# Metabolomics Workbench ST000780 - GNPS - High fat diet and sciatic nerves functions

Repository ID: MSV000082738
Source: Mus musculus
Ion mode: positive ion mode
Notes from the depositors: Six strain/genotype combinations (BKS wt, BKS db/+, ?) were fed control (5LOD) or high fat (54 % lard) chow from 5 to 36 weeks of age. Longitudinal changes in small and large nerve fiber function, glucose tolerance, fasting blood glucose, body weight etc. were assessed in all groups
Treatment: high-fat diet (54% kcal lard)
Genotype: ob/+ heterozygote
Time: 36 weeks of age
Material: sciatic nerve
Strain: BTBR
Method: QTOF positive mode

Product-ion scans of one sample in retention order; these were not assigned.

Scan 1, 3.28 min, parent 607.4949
**Very strong [above 60% of base peak]** 323.2238
**Medium [5-25%]** 341.2327, 413.2630, 547.2395

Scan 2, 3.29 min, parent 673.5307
**Very strong [above 60% of base peak]** 329.2411
**Strong [25-60%]** 673.5330
**Medium [5-25%]** 367.2816, 389.2629

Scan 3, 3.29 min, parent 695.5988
**Very strong [above 60% of base peak]** 351.3056
**Strong [25-60%]** 695.5954
**Medium [5-25%]** 217.0183, 350.3049, 411.0447
**Weak [below 5%]** 580.5376

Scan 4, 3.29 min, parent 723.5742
**Very strong [above 60% of base peak]** 379.2816
**Strong [25-60%]** 367.2802
**Medium [5-25%]** 723.5719
**Weak [below 5%]** 335.2162, 338.1779

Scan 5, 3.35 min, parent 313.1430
**Very strong [above 60% of base peak]** 91.0560, 149.0228
**Medium [5-25%]** 59.0631, 100.1136, 118.0871, 205.0847, 313.1417
**Weak [below 5%]** 119.0919, 296.1935

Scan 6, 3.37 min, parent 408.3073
**Very strong [above 60% of base peak]** 221.1741, 250.1765
**Strong [25-60%]** 408.3080
**Medium [5-25%]** 81.0193, 149.0222, 178.1187, 206.1502, 220.1659, 266.1720, 362.3036

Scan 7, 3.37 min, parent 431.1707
**Very strong [above 60% of base peak]** 237.0822, 431.1740
**Strong [25-60%]** 161.0351, 195.0353
**Medium [5-25%]** 116.9682, 147.1172, 279.1139, 375.1065
**Weak [below 5%]** 243.0154, 319.0572

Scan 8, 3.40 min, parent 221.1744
**Very strong [above 60% of base peak]** 118.9834
**Strong [25-60%]** 59.0644, 90.9155, 100.9797, 101.0067, 116.9629, 143.0203, 161.0282, 161.0936
**Medium [5-25%]** 179.0379

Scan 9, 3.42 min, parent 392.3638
**Very strong [above 60% of base peak]** 59.0625
**Strong [25-60%]** 149.0226, 392.3648
**Medium [5-25%]** 113.0603, 150.0246, 167.0341, 234.2058, 271.9420, 332.0139, 375.3167

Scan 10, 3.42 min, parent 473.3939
**Very strong [above 60% of base peak]** 88.0764, 195.0373, 473.3996
**Strong [25-60%]** 279.0914
**Medium [5-25%]** 59.0632, 116.9656, 201.0443, 237.0830, 244.1910, 413.0506

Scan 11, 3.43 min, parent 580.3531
**Very strong [above 60% of base peak]** 195.0357
**Strong [25-60%]** 580.3557
**Medium [5-25%]** 116.9672

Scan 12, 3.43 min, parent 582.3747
**Very strong [above 60% of base peak]** 397.3656, 565.2446, 582.3732
**Strong [25-60%]** 509.1852, 564.3712
**Medium [5-25%]** 195.0361, 335.1797, 453.1294, 477.3352, 477.3586

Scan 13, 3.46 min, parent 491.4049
**Very strong [above 60% of base peak]** 491.4027
**Strong [25-60%]** 59.0628
**Medium [5-25%]** 195.0363, 210.1849, 409.3018, 431.2615, 433.2846, 474.3658
**Weak [below 5%]** 473.3673, 473.4257

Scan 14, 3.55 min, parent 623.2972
**Very strong [above 60% of base peak]** 623.3002
**Medium [5-25%]** 59.0624, 371.0497, 561.2607, 563.2134
**Weak [below 5%]** 195.0403, 487.2355, 561.2792, 563.2788, 563.3140

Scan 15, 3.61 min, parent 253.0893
**Very strong [above 60% of base peak]** 116.9683, 195.0359
**Strong [25-60%]** 59.0629
**Medium [5-25%]** 134.9781, 253.0900

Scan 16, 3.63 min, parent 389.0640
**Very strong [above 60% of base peak]** 195.0357
**Strong [25-60%]** 116.9684
**Medium [5-25%]** 371.0537, 389.0622
**Weak [below 5%]** 134.9785

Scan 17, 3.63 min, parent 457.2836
**Very strong [above 60% of base peak]** 323.2243, 457.2845
**Medium [5-25%]** 341.2365, 397.2596
**Weak [below 5%]** 396.9872

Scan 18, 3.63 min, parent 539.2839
**Very strong [above 60% of base peak]** 479.2648
**Medium [5-25%]** 213.0012, 381.2985, 405.2202
**Weak [below 5%]** 371.0557, 423.2288

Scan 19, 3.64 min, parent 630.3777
**Very strong [above 60% of base peak]** 630.3740
**Strong [25-60%]** 357.0620, 531.2746
**Medium [5-25%]** 119.0862, 224.0560, 372.0997, 373.0923, 373.1089, 431.0776, 595.1424

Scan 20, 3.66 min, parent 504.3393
**Very strong [above 60% of base peak]** 195.0361
**Medium [5-25%]** 116.9695, 297.2841, 444.3045

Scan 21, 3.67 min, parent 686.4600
**Very strong [above 60% of base peak]** 686.4583
**Strong [25-60%]** 445.1854
**Medium [5-25%]** 279.1190, 310.3116, 311.3152, 335.1842, 501.2459, 557.3067
**Weak [below 5%]** 323.2281, 669.6439

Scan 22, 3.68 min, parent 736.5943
**Very strong [above 60% of base peak]** 342.3078, 359.3134, 360.3183, 361.3198, 377.3417, 378.2876, 557.4402
**Strong [25-60%]** 341.3037, 343.3120, 378.3474

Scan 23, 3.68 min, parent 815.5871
**Very strong [above 60% of base peak]** 457.2822, 815.5881
**Strong [25-60%]** 323.2254, 755.5678
**Medium [5-25%]** 397.2613, 415.2717, 663.5209, 681.5302
**Weak [below 5%]** 341.2365

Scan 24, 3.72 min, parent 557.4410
**Very strong [above 60% of base peak]** 378.2887, 557.4411
**Strong [25-60%]** 323.2255
**Medium [5-25%]** 223.0476, 245.1583, 415.2714
**Weak [below 5%]** 341.3013

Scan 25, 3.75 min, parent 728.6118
**Very strong [above 60% of base peak]** 370.2992, 549.4520
**Strong [25-60%]** 399.2990
**Medium [5-25%]** 207.0680, 339.2840, 341.2988, 549.9719, 557.8041, 587.5240, 728.6157

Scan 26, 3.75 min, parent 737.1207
**Very strong [above 60% of base peak]** 378.2882, 378.7888, 557.9420
**Strong [25-60%]** 557.4394
**Medium [5-25%]** 323.2237, 341.3052, 342.3069, 359.3149, 360.3186, 361.3203

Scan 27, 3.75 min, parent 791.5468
**Very strong [above 60% of base peak]** 791.5409
**Strong [25-60%]** 755.5647
**Medium [5-25%]** 323.2237, 397.2574, 415.2715, 433.2359, 663.5105, 681.5271
**Weak [below 5%]** 341.2350, 606.5503

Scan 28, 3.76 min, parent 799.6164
**Very strong [above 60% of base peak]** 441.3047, 739.5853
**Strong [25-60%]** 799.6094
**Medium [5-25%]** 175.0437, 399.2947, 440.9772, 647.5455, 665.5488
**Weak [below 5%]** 423.2951, 721.5737

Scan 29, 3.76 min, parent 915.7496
**Very strong [above 60% of base peak]** 557.4407
**Strong [25-60%]** 378.2885, 736.5948

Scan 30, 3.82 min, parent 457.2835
**Very strong [above 60% of base peak]** 323.2250, 457.2802
**Medium [5-25%]** 341.2363, 397.2608

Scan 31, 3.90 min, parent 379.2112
**Very strong [above 60% of base peak]** 149.0240, 217.0159, 280.0925, 344.3112, 362.3272
**Strong [25-60%]** 195.0367, 214.9504
**Medium [5-25%]** 258.9615, 270.2817, 342.2975

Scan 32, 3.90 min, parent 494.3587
**Very strong [above 60% of base peak]** 494.3576
**Strong [25-60%]** 322.3436
**Medium [5-25%]** 340.3525, 434.2977, 476.3444
**Weak [below 5%]** 195.0364, 340.3706, 374.2654, 374.2818, 420.3220

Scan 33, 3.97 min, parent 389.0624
**Very strong [above 60% of base peak]** 195.0357
**Strong [25-60%]** 116.9685
**Medium [5-25%]** 371.0526, 389.0639
**Weak [below 5%]** 134.9779

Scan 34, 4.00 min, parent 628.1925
**Very strong [above 60% of base peak]** 355.0685, 371.1003
**Strong [25-60%]** 628.1913
**Medium [5-25%]** 223.0634, 266.9980, 281.0500, 297.0801, 341.0172, 429.0895, 445.1201

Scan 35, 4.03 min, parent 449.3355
**Very strong [above 60% of base peak]** 59.0627, 449.3367
**Medium [5-25%]** 116.9667, 195.0358, 414.3281, 432.3427
**Weak [below 5%]** 255.0021, 431.0291

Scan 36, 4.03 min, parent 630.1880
**Very strong [above 60% of base peak]** 357.0679, 373.0979, 630.1927
**Strong [25-60%]** 355.0709, 356.0726, 371.1027, 372.1020, 447.1180
**Medium [5-25%]** 223.0634, 343.0166

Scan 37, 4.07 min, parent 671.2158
**Very strong [above 60% of base peak]** 59.0621
**Strong [25-60%]** 504.9557, 508.8768, 598.2280
**Medium [5-25%]** 60.0781, 431.2212, 482.3701, 486.8860
**Weak [below 5%]** 60.0661

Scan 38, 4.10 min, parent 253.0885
**Very strong [above 60% of base peak]** 116.9679, 195.0355
**Strong [25-60%]** 59.0629
**Medium [5-25%]** 134.9778, 253.0866
**Weak [below 5%]** 88.9376

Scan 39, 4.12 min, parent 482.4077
**Very strong [above 60% of base peak]** 482.4085
**Strong [25-60%]** 283.1736, 441.3333, 465.3784
**Medium [5-25%]** 89.0624, 133.0843, 341.2997, 422.2845, 447.4089, 465.3471

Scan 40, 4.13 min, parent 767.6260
**Very strong [above 60% of base peak]** 483.3519
**Strong [25-60%]** 750.6084, 767.6331
**Medium [5-25%]** 175.1335
**Weak [below 5%]** 117.0913, 233.1785, 291.2207, 750.6514

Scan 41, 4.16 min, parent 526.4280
**Very strong [above 60% of base peak]** 526.4255
**Strong [25-60%]** 327.2013
**Medium [5-25%]** 89.0583, 133.0898, 177.1088, 509.1899
**Weak [below 5%]** 133.0827, 509.3970

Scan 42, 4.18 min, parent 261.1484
**Very strong [above 60% of base peak]** 98.9759
**Strong [25-60%]** 99.9779, 140.0032
**Medium [5-25%]** 141.0033, 158.9937, 159.0291, 159.9993, 201.0293, 201.0514, 220.0594

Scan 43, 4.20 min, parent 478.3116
**Very strong [above 60% of base peak]** 478.3181
**Strong [25-60%]** 88.0774
**Medium [5-25%]** 371.1106, 401.3658, 443.3475, 443.3876, 461.3917
**Weak [below 5%]** 281.0594, 391.2751, 461.3447

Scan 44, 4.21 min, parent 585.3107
**Very strong [above 60% of base peak]** 195.0355
**Medium [5-25%]** 116.9685, 585.3130

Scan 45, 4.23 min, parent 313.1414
**Very strong [above 60% of base peak]** 91.0548, 149.0230
**Strong [25-60%]** 205.0850
**Medium [5-25%]** 59.0619, 118.0851, 119.0898, 121.0296, 264.2479, 296.2280, 313.1443

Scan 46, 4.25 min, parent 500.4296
**Very strong [above 60% of base peak]** 100.1124, 500.4307
**Strong [25-60%]** 374.9615
**Medium [5-25%]** 177.0569, 210.9981, 324.2550, 374.9845, 465.2963, 483.3414, 483.3871

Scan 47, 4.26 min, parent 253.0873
**Very strong [above 60% of base peak]** 116.9685, 195.0357
**Strong [25-60%]** 59.0630
**Medium [5-25%]** 253.0896
**Weak [below 5%]** 134.9779

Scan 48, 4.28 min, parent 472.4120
**Very strong [above 60% of base peak]** 472.4164
**Strong [25-60%]** 59.0633, 352.2516, 352.2679, 370.2630
**Medium [5-25%]** 103.0756, 337.2396, 351.2614, 437.3665
**Weak [below 5%]** 100.1252

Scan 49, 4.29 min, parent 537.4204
**Very strong [above 60% of base peak]** 537.4247
**Medium [5-25%]** 59.0618, 305.0475
**Weak [below 5%]** 281.0560, 371.1610

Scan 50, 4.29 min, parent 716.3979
**Very strong [above 60% of base peak]** 699.3665, 716.3987
**Strong [25-60%]** 119.0854, 565.2948
**Medium [5-25%]** 129.0603, 285.1725, 479.1979, 563.2796, 563.2997, 699.5269

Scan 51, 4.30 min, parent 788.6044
**Very strong [above 60% of base peak]** 788.6080
**Strong [25-60%]** 184.0730, 603.5254
**Medium [5-25%]** 337.2700, 338.2731
**Weak [below 5%]** 336.2477, 339.2980, 668.1854, 703.2759

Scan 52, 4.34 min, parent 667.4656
**Very strong [above 60% of base peak]** 667.4625
**Medium [5-25%]** 59.0630, 431.3838, 552.5004
**Weak [below 5%]** 145.1219, 195.0310, 259.1331

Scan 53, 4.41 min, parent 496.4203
**Very strong [above 60% of base peak]** 496.4187
**Strong [25-60%]** 283.1773, 408.4170, 479.4875
**Medium [5-25%]** 89.0614, 133.0861, 177.1253, 437.3322, 479.3847, 479.4254

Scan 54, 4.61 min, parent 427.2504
**Very strong [above 60% of base peak]** 427.2483
**Strong [25-60%]** 179.0004
**Medium [5-25%]** 164.9838, 247.0650
**Weak [below 5%]** 88.0776, 180.9810, 205.0099, 232.9881, 261.0796, 337.8636

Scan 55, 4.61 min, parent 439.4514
**Very strong [above 60% of base peak]** 100.1128, 101.1155, 439.4523
**Medium [5-25%]** 83.0917, 84.0905, 102.0911, 102.1185, 374.2735, 376.2922, 379.2831

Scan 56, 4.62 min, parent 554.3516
**Very strong [above 60% of base peak]** 217.0175
**Medium [5-25%]** 554.3517
**Weak [below 5%]** 360.3212, 371.0986

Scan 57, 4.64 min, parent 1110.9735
**Very strong [above 60% of base peak]** 436.3082, 773.6389
**Strong [25-60%]** 1110.9711
**Weak [below 5%]** 360.3202, 376.2888

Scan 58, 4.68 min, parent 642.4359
**Very strong [above 60% of base peak]** 625.4052
**Strong [25-60%]** 642.4344
**Medium [5-25%]** 119.0862, 385.2937, 505.3502
**Weak [below 5%]** 487.3383, 491.3339

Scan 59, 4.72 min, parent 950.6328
**Very strong [above 60% of base peak]** 950.6295
**Medium [5-25%]** 259.1686, 709.3576, 747.4083, 765.4158, 803.4673, 821.4800, 859.5279, 915.5943
**Weak [below 5%]** 691.3457

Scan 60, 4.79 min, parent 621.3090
**Very strong [above 60% of base peak]** 621.3047
**Strong [25-60%]** 509.1820, 565.2446
**Medium [5-25%]** 223.0517, 271.2052, 279.1141, 335.1767, 433.1521, 453.1210
**Weak [below 5%]** 397.0594

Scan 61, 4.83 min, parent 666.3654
**Very strong [above 60% of base peak]** 621.3088, 666.3652
**Medium [5-25%]** 509.1819, 565.2442
**Weak [below 5%]** 453.1242

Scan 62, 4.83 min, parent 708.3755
**Very strong [above 60% of base peak]** 708.3753
**Medium [5-25%]** 88.0770, 621.3067
**Weak [below 5%]** 509.1833, 565.2442, 706.1049

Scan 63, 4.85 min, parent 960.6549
**Very strong [above 60% of base peak]** 622.3102, 623.3138, 960.6461
**Strong [25-60%]** 621.3058
**Medium [5-25%]** 510.1895, 566.2560
**Weak [below 5%]** 335.1781, 339.3394, 565.2531, 567.2595

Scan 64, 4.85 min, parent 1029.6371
**Very strong [above 60% of base peak]** 643.2897
**Strong [25-60%]** 1029.6262
**Medium [5-25%]** 621.3099, 622.3126
**Weak [below 5%]** 639.3361

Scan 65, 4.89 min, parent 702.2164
**Very strong [above 60% of base peak]** 355.0684, 702.2113
**Strong [25-60%]** 341.0163, 371.1002, 429.0871, 445.1187, 643.2892, 644.2936
**Medium [5-25%]** 223.0631, 281.0511

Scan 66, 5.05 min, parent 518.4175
**Very strong [above 60% of base peak]** 518.4160
**Strong [25-60%]** 100.1127
**Medium [5-25%]** 83.0880, 323.2256, 324.2231, 341.3161, 458.2711, 460.4256, 483.3940, 501.3849

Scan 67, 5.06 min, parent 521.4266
**Very strong [above 60% of base peak]** 521.4291
**Strong [25-60%]** 59.0629
**Medium [5-25%]** 88.0835, 195.0379, 417.1601, 504.3146, 504.3963, 504.4344
**Weak [below 5%]** 159.0932, 195.0604

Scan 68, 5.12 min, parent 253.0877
**Very strong [above 60% of base peak]** 116.9682, 195.0354
**Strong [25-60%]** 59.0626
**Medium [5-25%]** 134.9780, 253.0883
**Weak [below 5%]** 88.9372, 114.9517

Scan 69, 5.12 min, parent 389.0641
**Very strong [above 60% of base peak]** 195.0356
**Strong [25-60%]** 116.9682
**Medium [5-25%]** 371.0532, 389.0643
**Weak [below 5%]** 134.9780

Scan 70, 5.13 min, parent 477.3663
**Very strong [above 60% of base peak]** 59.0629, 477.3629
**Medium [5-25%]** 195.0353, 287.0856, 397.3211

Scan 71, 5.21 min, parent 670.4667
**Very strong [above 60% of base peak]** 519.3663, 653.4343, 670.4608
**Strong [25-60%]** 385.2950, 501.3524
**Medium [5-25%]** 119.0855, 239.2372, 653.4655
**Weak [below 5%]** 135.0786, 653.4961

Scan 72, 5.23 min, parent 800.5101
**Very strong [above 60% of base peak]** 523.4753, 720.5589, 800.5004
**Strong [25-60%]** 184.0795, 285.2429, 313.2749, 541.4727, 713.4433
**Medium [5-25%]** 540.5430, 741.4577

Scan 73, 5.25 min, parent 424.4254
**Very strong [above 60% of base peak]** 59.0627, 424.4248
**Strong [25-60%]** 239.1467
**Medium [5-25%]** 89.0613, 149.0257, 195.0370, 230.2426, 364.1935, 407.3283, 407.3422

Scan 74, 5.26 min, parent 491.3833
**Very strong [above 60% of base peak]** 491.3823
**Strong [25-60%]** 59.0628
**Medium [5-25%]** 100.1172, 101.1175, 195.0362
**Weak [below 5%]** 238.0896, 379.1645, 456.3590

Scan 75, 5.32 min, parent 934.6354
**Very strong [above 60% of base peak]** 934.6346
**Strong [25-60%]** 749.4217
**Medium [5-25%]** 471.2357, 527.2980, 581.2356, 637.2979, 675.3488, 693.3600, 731.4106, 805.4842

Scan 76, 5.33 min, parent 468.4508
**Very strong [above 60% of base peak]** 451.3722, 468.4474
**Strong [25-60%]** 59.0601, 283.1875
**Medium [5-25%]** 133.0850, 180.1710, 283.1733, 380.4076, 451.2687, 451.4622

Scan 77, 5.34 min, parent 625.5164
**Very strong [above 60% of base peak]** 625.5132
**Medium [5-25%]** 339.2893
**Weak [below 5%]** 195.0382, 203.1775, 237.0822, 269.2286, 393.2953, 495.3826, 495.4130, 527.3853

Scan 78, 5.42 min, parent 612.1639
**Very strong [above 60% of base peak]** 281.0512, 355.0690, 612.1602
**Strong [25-60%]** 223.0679, 297.0782
**Medium [5-25%]** 207.0366, 266.9943, 299.0600, 457.0198, 595.1399

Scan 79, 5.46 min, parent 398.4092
**Very strong [above 60% of base peak]** 59.0627
**Strong [25-60%]** 398.4085
**Medium [5-25%]** 340.3540

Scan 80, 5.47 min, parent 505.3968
**Very strong [above 60% of base peak]** 505.3953
**Strong [25-60%]** 59.0624
**Medium [5-25%]** 195.0313, 311.1067, 488.3349
**Weak [below 5%]** 116.9729, 404.3125

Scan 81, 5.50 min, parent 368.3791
**Very strong [above 60% of base peak]** 368.3742
**Medium [5-25%]** 149.0233, 307.9788, 331.3533, 333.2004, 333.3398, 351.2372, 351.3008, 351.3384, 351.3613

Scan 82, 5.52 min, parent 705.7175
**Very strong [above 60% of base peak]** 184.0722, 340.3577, 366.3749
**Strong [25-60%]** 562.4883, 705.7159
**Medium [5-25%]** 155.0122, 185.0781, 195.0373, 259.0649, 349.3486

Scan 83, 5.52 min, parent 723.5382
**Very strong [above 60% of base peak]** 723.5353
**Strong [25-60%]** 664.4606
**Medium [5-25%]** 540.4765
**Weak [below 5%]** 628.2874

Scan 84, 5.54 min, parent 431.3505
**Very strong [above 60% of base peak]** 195.0350, 237.0821
**Medium [5-25%]** 116.9677, 134.9769, 151.0741, 165.0929, 166.0927, 167.0709, 167.0973, 207.0991

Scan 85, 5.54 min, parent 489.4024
**Very strong [above 60% of base peak]** 489.4030
**Medium [5-25%]** 59.0630, 195.0380, 237.0791, 431.3517
**Weak [below 5%]** 116.9757, 134.9775, 294.9944, 429.2531, 431.3756

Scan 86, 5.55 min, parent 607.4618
**Very strong [above 60% of base peak]** 607.4615
**Strong [25-60%]** 217.0212, 413.2669
**Medium [5-25%]** 59.0628, 413.0990, 413.1793

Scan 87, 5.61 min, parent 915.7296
**Very strong [above 60% of base peak]** 469.3268, 469.3604
**Medium [5-25%]** 286.9908, 638.5383, 818.6138, 853.5113
**Weak [below 5%]** 237.0830, 470.1451, 501.4233

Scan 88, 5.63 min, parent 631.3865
**Very strong [above 60% of base peak]** 217.0184
**Strong [25-60%]** 631.3929
**Medium [5-25%]** 195.0386, 253.0864, 437.3506, 437.3686, 572.3718, 629.4451
**Weak [below 5%]** 548.0411, 572.3864

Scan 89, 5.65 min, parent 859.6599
**Very strong [above 60% of base peak]** 859.6556
**Medium [5-25%]** 184.0724, 283.0182, 577.5162
**Weak [below 5%]** 469.3348, 599.5005, 625.5209, 799.5187, 841.6669, 856.7811

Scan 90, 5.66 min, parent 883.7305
**Very strong [above 60% of base peak]** 469.3280
**Strong [25-60%]** 437.3576, 469.3628
**Medium [5-25%]** 689.5489
**Weak [below 5%]** 184.0726, 698.5138, 824.5871

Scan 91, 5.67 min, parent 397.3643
**Very strong [above 60% of base peak]** 397.3675
**Medium [5-25%]** 59.0614, 100.1053, 101.0600, 149.0230, 150.0222, 185.0917, 256.9726, 277.0219, 314.9799

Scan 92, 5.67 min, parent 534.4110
**Very strong [above 60% of base peak]** 88.0770, 534.4113
**Medium [5-25%]** 439.1175, 447.3547, 475.3098
**Weak [below 5%]** 171.1335, 195.0354, 397.0302, 437.3471

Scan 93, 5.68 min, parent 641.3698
**Very strong [above 60% of base peak]** 195.0360
**Medium [5-25%]** 371.0516, 565.0837, 641.3699
**Weak [below 5%]** 59.0626, 581.2827

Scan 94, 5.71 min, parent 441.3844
**Very strong [above 60% of base peak]** 59.0622, 383.3124, 441.3820
**Medium [5-25%]** 153.0017, 267.1182, 315.1479, 364.1843, 381.0262, 382.3014, 383.2989

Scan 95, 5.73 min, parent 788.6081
**Very strong [above 60% of base peak]** 603.5287, 788.6069
**Medium [5-25%]** 184.0728, 730.5301
**Weak [below 5%]** 601.5270, 602.5217

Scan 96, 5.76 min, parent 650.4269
**Very strong [above 60% of base peak]** 650.4278
**Medium [5-25%]** 100.1117, 351.2244, 633.4616
**Weak [below 5%]** 195.0294, 351.2050, 439.2034, 495.2490, 495.2712, 551.3380

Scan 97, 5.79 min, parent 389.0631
**Very strong [above 60% of base peak]** 195.0364
**Strong [25-60%]** 116.9686
**Medium [5-25%]** 371.0546, 389.0675
**Weak [below 5%]** 134.9786

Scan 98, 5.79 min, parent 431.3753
**Very strong [above 60% of base peak]** 195.0358, 237.0834
**Strong [25-60%]** 431.3796
**Medium [5-25%]** 116.9683, 165.0951
**Weak [below 5%]** 166.0971, 167.0984

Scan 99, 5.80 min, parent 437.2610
**Very strong [above 60% of base peak]** 59.0631, 437.2653
**Strong [25-60%]** 195.0347
**Medium [5-25%]** 59.0732, 256.9586, 256.9692, 314.9878, 377.1505

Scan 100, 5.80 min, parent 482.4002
**Very strong [above 60% of base peak]** 482.4073
**Strong [25-60%]** 283.1769
**Medium [5-25%]** 89.0596, 133.0845, 177.1107, 465.3679
**Weak [below 5%]** 195.0390, 196.0355, 223.0661, 465.4172

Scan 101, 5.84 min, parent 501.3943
**Very strong [above 60% of base peak]** 483.3832
**Strong [25-60%]** 341.3045
**Medium [5-25%]** 117.0358, 501.3908
**Weak [below 5%]** 195.0391, 402.3410, 409.3372, 409.3601, 423.0860

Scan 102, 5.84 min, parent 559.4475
**Very strong [above 60% of base peak]** 59.0639, 559.4532

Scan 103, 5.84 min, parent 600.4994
**Very strong [above 60% of base peak]** 600.4959
**Medium [5-25%]** 100.1128, 411.3453, 565.4759
**Weak [below 5%]** 299.2251, 327.2528, 341.3027, 495.3916, 495.4062, 583.4837

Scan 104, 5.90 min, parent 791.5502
**Very strong [above 60% of base peak]** 606.5417, 791.5486
**Strong [25-60%]** 604.5289, 605.5375

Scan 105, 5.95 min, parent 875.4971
**Very strong [above 60% of base peak]** 195.0353, 875.4932
**Strong [25-60%]** 690.6415
**Medium [5-25%]** 603.5298, 788.5567
**Weak [below 5%]** 116.9679, 577.5244, 689.6313, 788.5264, 817.6607

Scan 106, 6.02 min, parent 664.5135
**Very strong [above 60% of base peak]** 365.2307, 647.4834, 664.5134
**Medium [5-25%]** 184.0725
**Weak [below 5%]** 263.1988, 291.1938

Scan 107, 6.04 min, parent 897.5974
**Very strong [above 60% of base peak]** 703.5688
**Medium [5-25%]** 184.0730

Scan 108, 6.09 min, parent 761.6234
**Very strong [above 60% of base peak]** 184.0735, 703.5709
**Medium [5-25%]** 185.0767
**Weak [below 5%]** 576.5021

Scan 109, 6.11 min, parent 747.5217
**Very strong [above 60% of base peak]** 747.5227
**Medium [5-25%]** 184.0722, 311.2702, 339.2891, 340.2914, 606.4953
**Weak [below 5%]** 310.2741, 385.2697, 386.2754, 562.5205

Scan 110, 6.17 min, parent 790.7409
**Very strong [above 60% of base peak]** 369.3510, 605.5421
**Strong [25-60%]** 404.3875
**Medium [5-25%]** 184.0732, 603.5313, 604.5345, 649.5137

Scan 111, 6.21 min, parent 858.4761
**Very strong [above 60% of base peak]** 778.6089
**Strong [25-60%]** 184.0725, 564.5396, 573.3083, 582.5543, 707.3751, 761.6246, 841.5892
**Medium [5-25%]** 427.2472, 581.5465

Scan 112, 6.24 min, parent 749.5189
**Very strong [above 60% of base peak]** 749.5231
**Medium [5-25%]** 184.0736, 564.5394, 608.5063
**Weak [below 5%]** 497.3003, 577.5091, 578.5161, 681.4729, 690.5099, 732.5818

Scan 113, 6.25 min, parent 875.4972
**Very strong [above 60% of base peak]** 195.0355, 875.4946
**Medium [5-25%]** 690.6444
**Weak [below 5%]** 116.9681, 576.5012, 689.6315

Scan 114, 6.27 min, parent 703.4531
**Very strong [above 60% of base peak]** 184.0737
**Strong [25-60%]** 703.4492
**Medium [5-25%]** 577.5130
**Weak [below 5%]** 685.5598

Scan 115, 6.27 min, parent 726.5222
**Very strong [above 60% of base peak]** 726.5252
**Strong [25-60%]** 708.5710
**Medium [5-25%]** 262.2523, 264.2693, 528.5096, 546.5230, 600.5103, 681.4628
**Weak [below 5%]** 119.0862, 564.5330

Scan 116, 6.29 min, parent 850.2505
**Very strong [above 60% of base peak]** 850.2445
**Strong [25-60%]** 355.0695, 371.0990
**Medium [5-25%]** 281.0519, 341.0169, 429.0843, 445.1191, 815.2064
**Weak [below 5%]** 503.1081, 790.4988

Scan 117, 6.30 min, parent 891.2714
**Very strong [above 60% of base peak]** 891.2690
**Strong [25-60%]** 793.6481
**Medium [5-25%]** 59.0644, 613.5467, 614.5516, 706.5832, 791.6616, 792.6548, 833.5522, 833.5922

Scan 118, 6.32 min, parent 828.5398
**Very strong [above 60% of base peak]** 828.5441
**Medium [5-25%]** 579.5311, 645.4795, 741.4707, 769.4736
**Weak [below 5%]** 459.2155, 546.2523, 623.5071, 770.5616, 810.6889
